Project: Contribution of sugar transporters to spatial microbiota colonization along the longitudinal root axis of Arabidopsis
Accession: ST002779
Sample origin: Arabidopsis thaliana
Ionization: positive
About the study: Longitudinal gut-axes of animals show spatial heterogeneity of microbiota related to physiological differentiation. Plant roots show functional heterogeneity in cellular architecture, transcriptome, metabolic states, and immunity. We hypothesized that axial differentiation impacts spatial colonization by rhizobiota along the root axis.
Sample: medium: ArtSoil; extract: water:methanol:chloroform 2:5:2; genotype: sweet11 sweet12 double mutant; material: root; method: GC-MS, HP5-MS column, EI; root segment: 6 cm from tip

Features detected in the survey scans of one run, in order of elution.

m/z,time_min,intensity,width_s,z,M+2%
325.1,17.05,1.7e3,1,1,-
88.0,17.05,1.7e3,2,-,-
90.0,17.05,1.5e3,2,-,-
266.1,17.05,1.4e3,2,-,-
177.0,17.05,1.4e3,2,-,-
124.0,17.05,1.4e3,2,-,-
175.0,17.05,1.3e3,2,-,-
136.0,17.05,1.3e3,2,-,-
158.1,17.05,1.3e3,2,-,-
94.1,17.05,1.2e3,2,-,-
247.1,17.05,1.2e3,2,-,-
241.1,17.06,9.4e3,2,-,-
105.0,17.06,9.1e3,2,-,-
109.1,17.06,8.6e3,2,-,-
215.1,17.06,8.3e3,2,-,-
327.2,17.06,7.9e3,2,1,14
255.1,17.06,7.0e3,2,-,-
101.0,17.06,4.7e3,2,-,-
174.1,17.06,4.6e3,2,-,-
283.2,17.06,4.6e3,2,-,-
203.1,17.06,4.4e3,3,-,-
68.0,17.06,4.2e3,2,-,-
355.3,17.06,4.1e3,2,-,-
126.0,17.06,3.7e3,3,-,-
269.1,17.06,3.5e3,2,-,-
86.0,17.06,3.4e3,2,-,-
91.0,17.06,3.2e3,2,-,-
110.1,17.06,2.7e3,2,-,-
189.0,17.06,2.4e3,2,-,-
100.0,17.06,2.3e3,2,-,-
139.1,17.06,2.1e3,2,-,-
140.0,17.06,2.1e3,2,-,-
167.1,17.06,1.9e3,2,-,-
137.1,17.06,1.9e3,2,-,-
142.0,17.06,1.8e3,5,-,-
224.1,17.06,1.4e3,2,-,-
265.1,17.06,1.3e3,2,-,-
291.1,17.08,3.6e3,2,-,-
292.1,17.08,1.4e3,2,-,-
267.0,17.08,1.2e3,6,-,-
169.0,17.09,2.0e3,5,-,-
245.1,17.09,1.9e3,5,-,-
204.1,17.09,4.1e3,3,-,-
270.1,17.09,4.0e3,2,-,-
318.1,17.09,4.0e3,2,1,18
587.3,17.09,3.7e3,2,1,-
239.0,17.09,3.3e3,2,-,-
345.1,17.09,2.8e3,2,-,-
181.0,17.09,2.5e3,2,-,-
373.0,17.09,2.1e3,2,1,-
433.2,17.09,1.9e3,2,1,-
256.1,17.09,1.7e3,5,-,-
432.2,17.09,1.5e3,2,-,-
205.0,17.09,1.5e3,6,-,-
306.1,17.09,1.4e3,2,-,-
383.0,17.09,1.4e3,2,1,-
191.0,17.09,8.1e3,3,1,24
422.1,17.09,5.0e3,2,1,24
398.1,17.09,4.3e3,2,1,23
369.1,17.09,4.0e3,2,-,-
301.0,17.09,3.5e3,3,-,-
305.1,17.09,2.7e3,2,-,-
370.1,17.09,2.2e3,2,-,-
407.1,17.09,2.1e3,2,1,-
394.1,17.09,2.1e3,2,-,-
387.1,17.09,1.8e3,2,1,-
497.1,17.09,1.5e3,2,1,-
231.0,17.09,1.4e3,4,-,-
589.2,17.09,1.3e3,2,1,-
395.0,17.09,1.3e3,2,-,-
217.1,17.10,5.8e3,6,-,-
230.1,17.10,3.3e3,4,-,-
225.0,17.10,2.2e3,3,-,-
308.0,17.10,1.4e3,2,-,-
389.0,17.10,1.3e3,2,-,-
331.1,17.10,1.5e3,4,-,-
141.0,17.11,2.2e3,2,-,-
218.1,17.12,4.2e3,2,-,-
274.1,17.12,2.7e3,2,-,-
116.0,17.12,2.6e3,2,-,-
346.1,17.12,2.0e3,3,-,-
167.0,17.12,1.2e3,2,-,-
100.0,17.12,5.8e3,2,-,-
300.1,17.12,5.7e3,3,-,-
115.0,17.12,5.5e3,2,-,-
244.1,17.12,4.4e3,3,-,-
155.0,17.12,4.3e3,2,-,-
157.0,17.12,4.1e3,2,-,-
210.0,17.12,3.8e3,2,-,-
259.1,17.12,3.7e3,1,1,21
324.1,17.12,3.5e3,2,-,-
154.0,17.12,3.3e3,2,-,-
297.1,17.12,3.2e3,2,-,-
216.0,17.12,3.0e3,2,-,-
139.0,17.12,2.6e3,1,-,-
114.1,17.12,2.1e3,2,-,-
188.0,17.12,2.1e3,2,-,-
195.0,17.12,2.1e3,3,-,-
102.0,17.12,1.9e3,2,-,-
258.0,17.12,1.8e3,2,-,-
197.0,17.12,1.7e3,3,-,-
182.0,17.12,1.6e3,2,-,-
232.1,17.12,1.6e3,2,-,-
219.0,17.12,1.6e3,4,-,-
531.2,17.12,1.5e3,2,1,-
347.1,17.12,1.5e3,2,-,-
146.0,17.12,1.4e3,3,-,-
174.0,17.12,1.3e3,2,-,-
427.1,17.12,1.3e3,1,1,-
169.9,17.12,1.2e3,2,-,-
226.0,17.12,1.2e3,3,-,-
516.2,17.12,3.4e3,1,1,24
488.2,17.12,3.0e3,1,1,17
179.0,17.12,2.5e3,1,-,-
426.1,17.12,2.4e3,2,-,-
158.0,17.12,1.9e3,2,-,-
140.0,17.12,1.6e3,2,-,-
172.0,17.12,1.6e3,2,-,-
88.9,17.19,1.4e3,3,-,-
103.1,17.19,8.4e3,2,-,-
364.1,17.19,2.3e3,2,-,-
230.0,17.19,1.7e3,2,-,-
365.1,17.19,1.7e3,2,1,-
104.0,17.19,1.5e3,3,-,-
173.0,17.19,1.4e3,2,-,-
277.1,17.19,1.2e3,2,-,-
262.1,17.19,1.2e3,2,-,-
172.0,17.20,4.1e3,2,-,-
394.2,17.20,3.1e3,2,1,23
305.1,17.20,2.0e3,2,-,-
189.0,17.20,2.0e3,3,-,-
235.1,17.20,1.6e3,2,1,-
393.1,17.20,1.6e3,2,-,-
336.1,17.20,1.4e3,2,1,-
331.0,17.21,1.3e3,2,-,-
253.0,17.26,3.5e3,2,-,-
266.9,17.28,1.5e3,3,-,-
415.0,17.28,1.2e3,2,-,-
341.0,17.29,3.0e3,2,1,-
221.1,17.29,8.6e3,2,-,-
281.0,17.29,7.5e3,3,1,23
430.1,17.29,4.6e3,2,-,-
431.1,17.29,3.2e3,2,1,16
295.0,17.29,2.0e3,2,-,-
223.0,17.29,1.5e3,2,-,-
326.9,17.29,1.4e3,3,-,-
222.0,17.29,2.4e3,2,-,-
401.0,17.29,1.4e3,2,-,-
70.0,17.32,2.2e3,2,-,-
284.2,17.33,4.6e3,2,1,7
152.1,17.33,1.8e3,2,-,-
123.0,17.33,1.4e3,2,-,-
96.0,17.36,2.1e3,14,-,-
361.1,17.37,2.1e3,1,1,18
368.1,17.38,1.9e3,1,1,-
331.0,17.38,1.3e3,2,-,-
117.0,17.39,6.0e3,2,1,-
116.0,17.39,3.0e3,2,-,-
161.0,17.39,1.9e3,2,-,-
101.0,17.39,1.6e3,1,-,-
71.0,17.42,3.2e3,2,-,-
85.0,17.42,2.5e3,2,-,-
113.0,17.43,1.2e3,2,-,-
99.0,17.43,1.3e3,3,-,-
85.0,17.57,1.5e3,9,-,-
98.0,17.57,2.7e3,2,-,-
319.1,17.61,2.3e3,3,-,-
291.0,17.61,1.4e3,3,-,-
156.0,17.62,1.3e3,3,-,-
205.0,17.62,1.9e3,3,-,-
290.1,17.63,4.1e3,3,-,-
342.1,17.63,1.7e3,2,-,-
131.0,17.65,7.0e3,3,-,-
370.0,17.69,1.2e3,2,-,-
295.1,17.69,3.6e3,2,1,28
221.0,17.69,9.3e3,2,1,15
369.1,17.69,2.1e3,2,-,-
245.0,17.73,1.2e3,2,-,-
204.1,17.79,3.9e3,3,-,-
315.1,17.82,6.8e3,2,1,20
217.1,17.83,6.0e3,3,-,-
218.0,17.83,1.7e3,3,-,-
299.0,17.83,6.5e3,2,1,-
247.0,17.83,2.1e3,2,1,-
157.0,17.83,1.5e3,2,-,-
161.0,17.83,1.3e3,2,-,-
387.1,17.84,5.3e3,2,1,26
160.0,17.84,1.2e3,2,-,-
218.0,17.90,1.8e3,3,-,-
157.0,17.91,2.4e3,2,-,-
314.0,17.91,1.7e3,2,-,-
357.1,17.91,7.3e3,5,1,12
247.1,17.91,4.9e3,2,1,22
315.1,17.91,4.1e3,2,1,24
160.1,17.91,3.8e3,2,-,-
129.0,17.91,3.7e3,2,-,-
204.1,17.91,2.7e3,3,-,-
331.0,17.91,2.1e3,2,-,-
161.0,17.91,1.9e3,2,-,-
471.1,17.91,1.8e3,2,1,-
116.0,17.91,1.6e3,2,-,-
210.9,17.91,1.5e3,2,-,-
89.0,17.91,1.3e3,4,-,-
129.9,17.92,1.6e3,4,-,-
105.0,17.92,1.5e3,3,-,-
189.0,17.92,1.4e3,2,-,-
230.0,17.92,1.2e3,2,-,-
100.9,17.92,1.6e3,3,-,-
67.0,17.97,1.2e3,33,-,-
285.1,18.01,2.5e3,2,-,-
245.0,18.01,1.9e3,2,-,-
284.1,18.01,1.7e3,3,-,-
61.0,18.01,1.3e3,3,-,-
185.0,18.01,1.2e3,1,-,-
417.1,18.02,3.1e3,2,1,-
371.1,18.02,1.7e3,7,1,-
489.2,18.02,1.6e3,2,1,-
315.0,18.04,1.5e3,3,-,-
299.0,18.05,3.3e3,3,1,20
387.1,18.05,3.1e3,2,1,-
247.0,18.05,1.2e3,3,-,-
85.1,18.09,2.7e3,2,-,-
99.0,18.09,1.5e3,2,-,-
70.0,18.09,1.2e3,4,-,-
155.0,18.09,1.2e3,2,-,-
71.1,18.09,3.4e3,2,-,-
83.1,18.09,1.4e3,4,-,-
113.0,18.10,1.2e3,2,-,-
129.0,18.11,3.7e3,2,-,-
204.1,18.17,5.2e3,2,-,-
219.0,18.17,2.0e3,3,-,-
292.1,18.17,2.0e3,2,-,-
305.1,18.17,1.6e3,2,-,-
217.1,18.18,7.0e3,2,-,-
375.1,18.18,1.6e3,1,1,-
239.1,18.20,4.0e3,2,1,11
432.1,18.23,2.1e3,3,-,-
297.0,18.23,1.9e3,30,-,-
268.9,18.23,1.3e3,3,-,-
326.9,18.23,3.3e3,3,1,-
279.0,18.23,1.8e3,4,-,-
399.0,18.23,1.5e3,3,-,-
358.0,18.23,1.7e3,2,-,-
339.0,18.23,1.6e3,6,-,-
475.0,18.23,1.2e3,3,-,-
282.0,18.24,8.8e3,3,-,-
341.0,18.24,8.4e3,2,1,30
283.0,18.24,5.1e3,3,1,14
267.0,18.24,4.6e3,3,-,-
415.0,18.24,4.0e3,3,-,-
401.0,18.24,3.3e3,2,1,-
433.1,18.24,1.8e3,2,-,-
280.1,18.24,1.3e3,3,-,-
205.1,18.24,4.6e3,3,-,-
103.0,18.24,4.5e3,3,-,-
505.1,18.24,4.0e3,2,1,15
324.9,18.24,2.5e3,2,1,-
265.0,18.24,2.3e3,3,-,-
268.0,18.24,1.9e3,2,-,-
416.0,18.24,1.8e3,2,-,-
206.1,18.24,1.8e3,4,-,-
97.0,18.24,1.7e3,10,-,-
305.1,18.24,2.2e3,2,-,-
262.0,18.24,2.1e3,2,-,-
188.9,18.24,1.6e3,3,-,-
83.9,18.24,1.2e3,4,-,-
254.0,18.24,1.2e3,4,-,-
217.1,18.25,9.1e3,3,1,-
191.0,18.25,8.9e3,3,-,-
331.1,18.25,5.5e3,2,1,20
259.1,18.25,2.6e3,2,-,-
319.1,18.25,2.3e3,2,-,-
421.2,18.25,2.2e3,2,1,23
192.0,18.25,2.2e3,3,-,-
89.0,18.25,1.2e3,4,-,-
307.1,18.25,3.0e3,2,-,-
204.0,18.25,3.8e3,3,-,-
87.0,18.27,1.5e3,5,-,-
117.0,18.36,4.3e3,2,-,-
369.1,18.37,5.5e3,6,1,-
132.0,18.37,2.6e3,2,-,-
145.0,18.37,2.4e3,2,-,-
116.0,18.37,1.2e3,2,-,-
97.0,18.37,1.3e3,11,-,-
307.1,18.41,1.7e3,2,1,-
262.0,18.41,1.4e3,2,-,-
319.1,18.41,1.4e3,2,1,-
319.0,18.46,1.3e3,2,-,-
182.0,18.48,1.5e3,2,-,-
71.0,18.48,1.5e3,3,-,-
67.0,18.51,1.3e3,27,-,-
197.0,18.52,2.5e3,2,-,-
331.1,18.52,2.3e3,2,-,-
270.0,18.52,1.3e3,2,-,-
169.0,18.52,1.3e3,3,-,-
233.0,18.52,1.3e3,2,-,-
246.0,18.55,1.2e3,2,-,-
315.1,18.55,8.6e3,2,1,21
299.0,18.55,7.3e3,2,1,17
389.1,18.55,2.5e3,2,1,19
343.1,18.55,1.6e3,2,-,-
387.1,18.56,4.2e3,2,1,-
305.1,18.56,1.4e3,2,-,-
221.1,18.63,7.8e3,2,1,16
295.1,18.63,3.2e3,2,1,17
369.1,18.63,2.0e3,2,1,-
204.0,18.65,3.2e3,2,-,-
218.0,18.66,2.1e3,3,-,-
66.0,18.70,2.7e3,179,-,-
99.0,18.71,1.3e3,2,-,-
71.1,18.72,2.6e3,2,-,-
85.0,18.72,2.1e3,2,-,-
96.9,18.74,1.4e3,19,-,-
430.2,18.77,2.9e3,2,1,-
205.1,18.77,2.3e3,2,-,-
360.1,18.77,3.0e3,1,-,-
361.0,18.77,1.2e3,2,-,-
245.0,18.77,1.2e3,2,-,-
520.2,18.78,1.6e3,2,1,-
131.0,18.92,6.1e3,3,-,-
211.1,18.93,1.4e3,2,-,-
204.1,18.95,4.7e3,2,-,-
361.1,18.95,2.3e3,2,-,-
205.1,19.00,4.0e3,2,-,-
96.9,19.01,1.7e3,29,-,-
206.0,19.01,1.9e3,2,-,-
115.0,19.03,2.2e3,5,-,-
245.1,19.03,1.8e3,2,-,-
130.0,19.04,2.4e3,3,-,-
364.1,19.04,2.0e3,2,-,-
257.0,19.04,1.7e3,1,1,-
155.0,19.04,1.5e3,2,-,-
229.0,19.04,1.3e3,2,-,-
143.0,19.04,1.3e3,3,-,-
273.1,19.04,5.7e3,2,1,11
117.0,19.04,5.6e3,3,1,-
363.2,19.04,4.8e3,2,-,-
319.1,19.04,2.6e3,2,1,18
157.0,19.04,2.4e3,2,-,-
231.0,19.04,2.1e3,2,-,-
183.0,19.04,2.0e3,1,-,-
383.3,19.04,1.8e3,2,1,-
101.0,19.06,1.3e3,4,-,-
116.0,19.06,2.1e3,3,-,-
161.0,19.06,1.5e3,2,-,-
103.0,19.10,4.5e3,4,-,-
100.0,19.10,1.6e3,2,-,-
82.0,19.10,1.2e3,2,-,-
172.1,19.10,7.0e3,2,-,-
218.1,19.10,3.3e3,2,-,-
331.1,19.10,2.0e3,2,-,-
189.0,19.10,1.7e3,3,-,-
84.0,19.10,1.7e3,2,-,-
173.0,19.10,1.6e3,2,-,-
129.0,19.10,4.1e3,3,-,-
169.0,19.10,3.9e3,2,1,-
200.1,19.10,2.9e3,2,-,-
319.1,19.10,2.2e3,2,-,-
219.0,19.10,1.6e3,4,-,-
157.0,19.10,1.6e3,2,-,-
156.1,19.10,1.6e3,2,-,-
229.0,19.10,1.5e3,2,-,-
245.0,19.10,1.4e3,2,-,-
271.1,19.11,3.7e3,2,1,-
243.1,19.11,3.4e3,2,-,-
289.1,19.11,2.1e3,2,-,-
305.0,19.11,1.3e3,2,-,-
269.0,19.11,1.2e3,3,-,-
339.0,19.12,1.2e3,2,-,-
267.0,19.12,4.3e3,3,1,-
505.1,19.12,2.9e3,2,1,15
265.0,19.12,2.3e3,3,-,-
343.0,19.12,1.7e3,2,-,-
145.0,19.12,1.5e3,2,-,-
327.9,19.12,1.2e3,2,-,-
295.1,19.13,7.6e3,2,1,22
503.1,19.13,7.5e3,2,1,-
341.0,19.13,7.0e3,2,-,-
431.1,19.13,5.1e3,2,1,10
369.1,19.13,4.0e3,2,1,22
342.0,19.13,3.0e3,2,-,-
326.9,19.13,2.9e3,2,-,-
401.0,19.13,2.6e3,2,1,-
398.9,19.13,1.3e3,2,-,-
266.9,19.13,3.5e3,2,-,-
415.0,19.13,3.2e3,2,-,-
324.9,19.13,1.9e3,2,-,-
416.0,19.13,1.5e3,2,-,-
279.0,19.13,1.5e3,2,-,-
96.0,19.14,2.8e3,91,-,-
205.0,19.25,1.7e3,4,-,-
204.1,19.26,4.8e3,3,-,-
361.1,19.27,2.2e3,2,-,-
206.0,19.31,1.3e3,3,-,-
91.0,19.32,1.8e3,4,-,-
83.0,19.33,1.2e3,3,-,-
71.1,19.33,2.0e3,2,-,-
371.3,19.33,3.9e3,2,1,13
85.0,19.33,1.8e3,2,-,-
340.9,19.42,1.5e3,14,-,-
